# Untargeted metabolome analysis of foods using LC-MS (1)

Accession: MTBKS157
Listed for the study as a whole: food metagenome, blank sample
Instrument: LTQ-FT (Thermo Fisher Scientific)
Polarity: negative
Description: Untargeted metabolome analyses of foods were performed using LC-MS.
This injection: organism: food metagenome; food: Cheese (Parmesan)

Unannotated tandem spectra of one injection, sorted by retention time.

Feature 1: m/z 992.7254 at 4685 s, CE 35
579.4510 389, 636.8071 163, 831.0364 831, 839.3673 618, 860.8430 374, 880.6027 1000, 904.7897 190, 946.0132 477, 973.7703 656, 974.6924 372, 975.6287 600

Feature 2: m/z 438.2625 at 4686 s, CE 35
241.2693 1000, 402.1754 28

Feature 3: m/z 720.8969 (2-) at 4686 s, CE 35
255.3132 76, 290.2230 751, 475.0223 75, 477.1987 87, 493.1016 84, 563.3657 92, 581.2355 1000, 582.3680 201, 611.1719 55, 674.3321 101, 684.3002 74, 698.4361 165, 702.6439 83, 712.0759 96, 860.6393 438, 861.5790 248, 1151.5769 588, 1152.8080 144

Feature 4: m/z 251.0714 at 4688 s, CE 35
96.9881 50, 153.1691 37, 167.1520 41, 180.1494 33, 193.1295 121, 194.0579 54, 195.1627 62, 204.8837 30, 207.1273 1000, 208.0914 71, 209.2520 279, 214.8627 573, 221.1746 67, 222.0902 159, 223.1720 255, 232.2310 40, 233.1580 117, 235.0823 100

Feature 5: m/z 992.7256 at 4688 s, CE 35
423.3639 76, 722.5063 69, 750.7621 340, 782.0873 122, 787.2014 305, 859.2811 109, 874.3981 178, 887.5286 109, 904.6821 69, 928.0017 148, 942.4620 108, 946.5033 1000, 954.3553 95, 956.1743 56

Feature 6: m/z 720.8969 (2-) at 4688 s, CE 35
290.1874 982, 299.7547 36, 390.2422 40, 414.2764 40, 493.2275 53, 519.1301 65, 581.3676 1000, 582.2078 127, 632.4422 39, 652.3935 36, 674.1313 75, 679.3166 52, 680.3148 69, 743.2104 37, 860.5873 569, 861.5865 191, 1151.6858 247, 1152.6981 197

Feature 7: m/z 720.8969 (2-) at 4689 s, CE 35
290.2087 733, 291.0662 149, 308.0167 148, 493.4194 47, 536.7405 60, 581.4105 1000, 582.4556 173, 610.5522 60, 617.5652 66, 703.3885 64, 743.3055 64, 860.5709 544, 861.3167 260, 862.0081 47, 862.8238 52, 1151.6006 543, 1152.5684 580, 1153.6471 134

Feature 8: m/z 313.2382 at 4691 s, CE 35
129.0173 23, 169.2085 50, 171.1376 24, 181.0876 81, 183.1206 302, 185.0095 61, 195.2002 73, 199.1577 43, 201.0495 37, 213.1516 26, 215.2001 22, 225.1629 28, 233.2029 25, 277.2552 213, 293.2097 50, 295.2071 1000

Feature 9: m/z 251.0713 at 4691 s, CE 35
87.0933 53, 125.0519 42, 126.0478 53, 136.9894 140, 151.0738 58, 183.0542 139, 195.1334 122, 205.7732 107, 207.1108 1000, 208.0901 286, 209.0887 211, 214.9313 759, 216.2488 82, 221.1630 41, 222.0496 179, 223.1480 221, 224.1436 174, 233.1465 195

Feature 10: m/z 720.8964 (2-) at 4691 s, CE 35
290.0512 604, 291.0954 156, 308.2122 58, 537.4329 57, 563.2783 59, 581.2947 1000, 582.3350 120, 610.5758 56, 633.2180 64, 674.4711 73, 684.3463 104, 698.9956 82, 743.2348 67, 860.4966 562, 861.6346 179, 888.3221 77, 1151.6187 419, 1152.5750 286

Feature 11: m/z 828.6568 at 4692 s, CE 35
591.4539 29, 620.8015 79, 688.1943 117, 742.4863 40, 754.6065 92, 773.7491 50, 781.6871 78, 782.5110 1000, 783.8799 22, 785.1937 100, 792.5084 29, 810.6699 222

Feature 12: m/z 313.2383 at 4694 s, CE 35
169.0531 50, 171.0513 25, 181.0779 100, 183.1084 259, 185.1296 32, 195.0962 54, 197.1607 29, 199.1927 47, 201.1315 22, 233.1920 31, 237.2682 22, 251.2896 25, 255.2914 24, 277.2610 216, 295.2585 1000

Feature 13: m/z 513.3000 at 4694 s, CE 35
452.3748 156, 453.3024 1000, 467.3932 26, 477.2202 21, 478.2570 83, 495.2112 29

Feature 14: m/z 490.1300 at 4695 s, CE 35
452.2284 34, 454.2053 1000, 455.3245 47

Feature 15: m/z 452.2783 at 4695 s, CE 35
227.1794 1000, 242.0627 28, 254.2419 40, 255.3093 94, 389.4633 25, 416.1527 25

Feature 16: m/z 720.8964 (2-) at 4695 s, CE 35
290.0745 496, 291.0721 52, 493.2725 45, 536.6136 107, 581.2414 1000, 582.2759 217, 583.2461 40, 610.5186 65, 676.3701 37, 691.7766 40, 702.4894 56, 704.2635 43, 743.2218 37, 860.6042 512, 861.5388 373, 1151.7136 332, 1152.7770 262, 1153.5945 45

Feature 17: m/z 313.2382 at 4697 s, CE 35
129.0005 21, 169.1703 75, 181.1541 92, 183.0840 188, 185.0986 30, 195.1434 45, 197.1673 26, 199.2146 52, 201.1545 30, 225.2330 28, 233.0625 28, 251.2747 28, 255.2191 29, 269.2164 28, 293.2535 72, 295.1838 1000

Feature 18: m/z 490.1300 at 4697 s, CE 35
452.3926 46, 454.1902 1000, 471.9490 25

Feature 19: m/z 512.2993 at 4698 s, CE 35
227.1308 23, 453.3458 1000, 467.1334 52, 478.3135 104, 495.1732 25

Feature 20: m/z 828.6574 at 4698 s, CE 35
281.2824 23, 282.3437 42, 308.1065 44, 414.1586 107, 460.8297 28, 512.2455 22, 512.8684 118, 573.4711 32, 599.7198 23, 665.4767 45, 702.2169 37, 741.5598 56, 754.0955 48, 766.4129 26, 782.5563 1000, 784.7723 126, 792.3051 71, 811.8271 65

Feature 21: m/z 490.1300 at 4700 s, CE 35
452.2445 23, 454.2195 1000, 455.2940 24

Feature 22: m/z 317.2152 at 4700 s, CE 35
299.2419 1000, 301.3071 20

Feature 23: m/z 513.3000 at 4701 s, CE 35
452.4793 196, 453.3253 1000, 467.4158 39, 477.2421 33, 478.3575 130, 494.7228 49, 495.6037 31

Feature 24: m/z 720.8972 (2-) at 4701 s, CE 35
290.1573 729, 291.1826 90, 349.0579 69, 380.1430 35, 493.3796 41, 581.2359 1000, 582.3921 308, 632.6370 33, 680.5700 102, 698.5367 43, 699.6690 56, 703.7571 53, 860.4645 442, 861.6652 160, 862.7493 70, 1151.5724 458, 1152.6323 97, 1153.5587 83

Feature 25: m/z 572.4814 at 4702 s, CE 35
221.0209 57, 344.0076 91, 368.2137 102, 395.1391 77, 398.4305 100, 472.1624 75, 497.1840 88, 498.0712 352, 499.7795 94, 509.0602 68, 515.0378 64, 526.0186 90, 528.3683 100, 534.2470 1000, 536.0663 638, 553.7267 120, 554.5754 185, 555.3601 95

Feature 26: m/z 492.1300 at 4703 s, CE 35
454.2068 451, 455.2758 168, 456.2156 1000, 457.2976 25

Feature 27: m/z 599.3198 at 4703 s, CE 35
223.0243 23, 241.1031 318, 283.2405 782, 315.2274 126, 413.4162 26, 419.2679 555, 437.4310 298, 445.0842 34, 479.4698 101, 511.4273 100, 513.8813 21, 530.6868 30, 537.3839 70, 538.8717 42, 553.2765 51, 563.1443 31, 581.3110 1000, 581.9955 20

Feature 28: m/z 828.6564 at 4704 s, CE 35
259.1723 70, 363.7783 49, 472.1147 21, 484.3250 121, 495.7000 25, 545.0617 25, 549.1769 62, 697.0518 90, 699.0221 53, 703.9030 43, 721.0660 117, 741.6591 23, 747.2714 21, 768.6192 25, 772.7200 64, 782.6682 1000, 792.3458 23, 810.9644 53

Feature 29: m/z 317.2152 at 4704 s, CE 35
299.2464 1000, 301.2997 30

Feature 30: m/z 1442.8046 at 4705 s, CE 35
581.3135 260, 824.0327 142, 1119.6162 251, 1132.8916 126, 1151.9836 372, 1290.9639 172, 1317.0764 396, 1398.6912 1000, 1401.0692 91, 1411.9006 598, 1418.9249 128

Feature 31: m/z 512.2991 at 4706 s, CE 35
452.3277 1000

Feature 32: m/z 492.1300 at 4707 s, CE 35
454.3187 445, 455.2821 134, 456.3128 1000, 457.1716 38

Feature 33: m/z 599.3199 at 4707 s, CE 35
241.0003 495, 283.3517 630, 290.2077 71, 315.1642 131, 409.8614 22, 419.3901 578, 437.4047 192, 441.3668 28, 479.3800 128, 510.5175 45, 511.3787 29, 525.5779 45, 553.2717 99, 555.7566 42, 563.0479 77, 567.2946 71, 579.5618 21, 581.4198 1000

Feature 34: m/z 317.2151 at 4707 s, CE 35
299.2541 1000, 301.2562 35

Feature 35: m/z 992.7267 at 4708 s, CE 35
316.8389 1000, 586.4843 368, 696.3969 235, 745.1775 249, 773.6147 561, 857.2761 163, 871.5780 946, 905.5901 206, 924.7070 234, 946.9011 149, 949.6451 503, 971.5905 636, 975.5059 248

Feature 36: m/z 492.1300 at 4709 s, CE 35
454.2063 362, 455.3396 250, 456.2300 1000, 457.2840 27

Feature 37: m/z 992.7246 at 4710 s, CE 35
736.4247 104, 924.5790 229, 932.6880 322, 946.4648 311, 949.5010 138, 973.9684 1000

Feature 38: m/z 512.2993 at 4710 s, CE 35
227.2549 42, 452.2602 1000, 476.2728 75, 494.3740 25

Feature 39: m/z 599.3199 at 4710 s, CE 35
241.1473 396, 303.1783 36, 315.1647 69, 335.1711 35, 347.0107 24, 419.3406 777, 434.7073 20, 437.3416 182, 479.4894 179, 511.3475 25, 522.5808 42, 537.5249 92, 553.2527 49, 563.2084 61, 564.0059 23, 581.3339 1000

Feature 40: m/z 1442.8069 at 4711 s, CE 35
581.1146 369, 1089.7904 468, 1151.6260 715, 1380.7759 1000, 1424.5273 427

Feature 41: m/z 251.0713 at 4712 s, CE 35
96.9847 69, 98.9946 26, 136.9900 47, 149.0009 143, 160.9152 122, 167.1718 24, 169.0372 44, 189.0303 31, 207.1911 298, 208.1847 217, 209.1674 326, 213.1439 59, 214.8804 1000, 221.2627 28, 222.1499 200, 223.1670 277, 224.2265 167, 232.9943 109

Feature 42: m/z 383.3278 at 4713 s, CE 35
145.0632 1000, 146.0709 45, 315.1550 52, 335.2131 42, 337.3869 48, 339.3841 332, 340.4228 31, 341.2597 42, 365.2747 124

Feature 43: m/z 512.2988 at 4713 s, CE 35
452.4023 1000, 466.2377 29, 476.3087 92

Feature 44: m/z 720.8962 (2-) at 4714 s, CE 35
290.1484 760, 469.3682 44, 493.2335 53, 522.4402 90, 552.9629 49, 581.2972 1000, 582.3824 127, 589.2621 78, 602.0844 52, 660.1783 54, 688.0759 67, 702.2274 84, 711.9876 76, 740.7330 38, 860.4622 543, 861.7173 122, 1151.6740 463, 1152.7670 175

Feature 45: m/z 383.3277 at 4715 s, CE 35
145.0704 1000, 146.0799 24, 315.3531 84, 321.2417 22, 325.1024 29, 335.3750 28, 337.3416 93, 341.0770 29, 365.3069 116

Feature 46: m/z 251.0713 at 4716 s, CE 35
84.8989 58, 99.0610 48, 124.1162 44, 148.8696 91, 151.0292 62, 160.8645 81, 179.1325 75, 183.0752 44, 193.1428 65, 195.1850 84, 206.8990 519, 208.1214 288, 214.7712 1000, 222.1629 203, 223.0436 567, 232.0462 143, 232.8705 260, 235.0654 227

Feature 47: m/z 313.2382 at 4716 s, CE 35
127.0447 149, 141.0836 355, 172.1055 54, 201.0753 162, 241.2861 142, 251.0550 321, 255.3183 87, 257.2363 117, 269.3303 1000, 271.1289 375, 272.1140 58, 278.2833 120, 279.2135 430, 294.2846 58, 295.3682 308, 296.2537 510, 298.2631 184, 299.8253 56

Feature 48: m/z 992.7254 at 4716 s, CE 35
601.3610 554, 850.7914 1000, 918.0298 956, 933.5842 266, 946.4094 366, 958.5959 880, 975.1284 263

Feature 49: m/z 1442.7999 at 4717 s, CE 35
581.3414 186, 1151.4098 1000, 1411.3773 265, 1425.0802 709

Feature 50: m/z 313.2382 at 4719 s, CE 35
155.0991 22, 169.1647 21, 171.0398 225, 183.1389 50, 185.0414 28, 199.1559 37, 201.0968 1000, 233.0888 53, 251.1858 45, 253.3195 33, 255.3192 25, 269.2407 50, 277.2463 384, 293.2258 41, 295.2241 946

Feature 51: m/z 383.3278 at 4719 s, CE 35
145.0863 1000, 146.0336 34, 254.3160 46, 315.2877 38, 335.2233 22, 337.3542 51, 341.1288 28, 365.2419 47

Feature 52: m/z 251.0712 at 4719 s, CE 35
123.8736 60, 160.8341 344, 163.0117 51, 179.0899 186, 181.1133 132, 183.2317 109, 204.9718 192, 206.2203 120, 206.9893 874, 208.1019 492, 208.9810 184, 214.8569 1000, 215.9006 116, 221.9737 493, 223.2351 482, 224.0204 112, 233.2566 382, 235.1501 68

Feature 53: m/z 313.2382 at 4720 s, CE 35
141.1014 20, 201.2045 34, 202.0749 32, 253.2202 21, 269.2728 91, 271.2489 27, 295.3087 29, 296.2641 67, 297.3568 1000

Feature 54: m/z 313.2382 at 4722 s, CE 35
155.1241 22, 165.0794 45, 171.0498 272, 183.1519 26, 199.0460 45, 201.0605 1000, 233.1194 26, 251.2949 33, 269.3247 22, 277.2444 400, 294.6759 73, 295.2975 728

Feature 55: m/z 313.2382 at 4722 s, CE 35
141.1693 20, 201.0608 65, 202.1969 58, 203.1417 27, 271.2239 31, 278.2655 46, 279.2538 31, 295.1934 43, 297.2993 1000

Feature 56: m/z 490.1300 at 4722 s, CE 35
451.8827 25, 454.2038 1000

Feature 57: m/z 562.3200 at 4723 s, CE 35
502.3676 1000, 526.2968 22, 544.2497 31

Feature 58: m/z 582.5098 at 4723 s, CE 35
522.3610 109, 525.2766 24, 536.5704 1000, 538.1833 27, 545.5080 23, 546.2214 100

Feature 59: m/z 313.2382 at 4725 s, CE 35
155.1421 21, 165.0117 27, 171.1331 231, 183.2009 24, 199.1129 25, 201.0943 1000, 233.2759 23, 277.2656 351, 294.3304 26, 295.2687 592

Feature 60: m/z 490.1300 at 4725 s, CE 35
454.1728 1000, 455.2059 23

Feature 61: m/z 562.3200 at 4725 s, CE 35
502.3589 1000, 516.1442 21, 526.1756 25

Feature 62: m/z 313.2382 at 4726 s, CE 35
155.0754 21, 171.1070 308, 172.1004 81, 199.0061 28, 201.0650 1000, 202.0828 372, 277.2407 239, 278.2516 304, 295.2443 539, 296.2642 474, 297.2712 21

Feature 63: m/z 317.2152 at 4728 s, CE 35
299.2349 1000, 301.2275 23

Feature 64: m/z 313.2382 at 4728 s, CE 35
155.0511 25, 165.1370 43, 171.0519 268, 172.1076 69, 199.0758 32, 201.0985 1000, 202.1110 290, 277.2518 366, 278.2700 162, 293.3312 31, 295.2881 590, 296.3615 322

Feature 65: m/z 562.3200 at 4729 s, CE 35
277.3018 20, 502.3648 1000, 516.3623 23, 526.1083 35

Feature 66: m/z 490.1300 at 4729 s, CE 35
452.2350 32, 454.2497 1000, 455.0493 20

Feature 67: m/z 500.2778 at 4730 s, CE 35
214.1506 24, 303.3074 1000

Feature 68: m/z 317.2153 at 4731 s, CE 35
299.2487 1000, 301.3553 25

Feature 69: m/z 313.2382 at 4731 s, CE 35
155.0587 37, 165.0802 26, 171.1350 245, 172.1373 75, 199.1838 40, 201.1103 1000, 202.1011 335, 277.2042 278, 278.2518 190, 293.3162 32, 295.2768 560, 296.3581 344

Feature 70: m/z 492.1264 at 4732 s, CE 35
434.0103 22, 454.1430 485, 455.3464 173, 456.2567 1000

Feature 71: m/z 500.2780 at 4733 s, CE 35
303.2603 1000

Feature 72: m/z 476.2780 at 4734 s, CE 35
279.2484 1000

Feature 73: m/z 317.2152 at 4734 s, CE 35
299.2404 1000, 301.2144 27

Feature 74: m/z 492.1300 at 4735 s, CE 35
450.6629 20, 454.2711 422, 455.2280 148, 456.3048 1000, 474.3848 22
